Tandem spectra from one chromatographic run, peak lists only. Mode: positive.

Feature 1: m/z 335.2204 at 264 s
- main peaks (15-100%): 273.2211	301.2168	319.2267	335.2191
- other peaks (0-15%): 81.0701	95.0855	107.0856	109.1013	125.0961	255.2104

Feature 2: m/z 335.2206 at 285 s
- main peaks (15-100%): 71.0495	89.0598	93.0699	109.1012	201.1637	271.2053	335.2189
- other peaks (0-15%): 95.0855	145.1012	247.1687

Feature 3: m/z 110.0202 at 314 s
- main peaks (15-100%): 87.0041
- other peaks (0-15%): 67.0546	72.9373	77.9989	81.0700	86.0065	88.0042	90.9477	96.0093	97.0095

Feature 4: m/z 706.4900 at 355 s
- main peaks (15-100%): 57.0704	383.1407	439.2031	495.2656	496.2693	551.3283	607.3908	663.4536
- other peaks (0-15%): 184.0732	327.0776

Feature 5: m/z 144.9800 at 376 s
- main peaks (15-100%): 62.9295	121.9660
- other peaks (0-15%): 103.9555	122.9695	144.9821

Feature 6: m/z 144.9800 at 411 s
- main peaks (15-100%): 62.9294	121.9661
- other peaks (0-15%): 103.9555	122.9697	144.9821

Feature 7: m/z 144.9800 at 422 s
- main peaks (15-100%): 62.9295	121.9661
- other peaks (0-15%): 103.9556	122.9697	144.9821

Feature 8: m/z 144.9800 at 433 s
- main peaks (15-100%): 62.9294	121.9661
- other peaks (0-15%): 103.9555	122.9697	144.9821

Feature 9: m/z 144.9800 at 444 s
- main peaks (15-100%): 62.9295	121.9661
- other peaks (0-15%): 103.9555	144.9821

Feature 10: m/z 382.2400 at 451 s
- main peaks (15-100%): 87.0441
- other peaks (0-15%): 59.0496	203.1277

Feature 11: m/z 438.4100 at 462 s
- main peaks (15-100%): 438.4095
- other peaks (0-15%): 80.9480	90.9767	98.9190	107.9669	158.9641	184.8883	216.9232	226.9514	243.9411

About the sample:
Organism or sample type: Homo sapiens
Mass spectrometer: Q Exactive
Preparation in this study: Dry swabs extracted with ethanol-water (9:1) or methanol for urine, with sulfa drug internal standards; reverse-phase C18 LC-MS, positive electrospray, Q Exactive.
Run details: clinical group: healthy; method: C18 positive ESI, Q Exactive; extract: ethanol-water (9:1); material: anal region
Study: Amerindians UrbanizationGradient
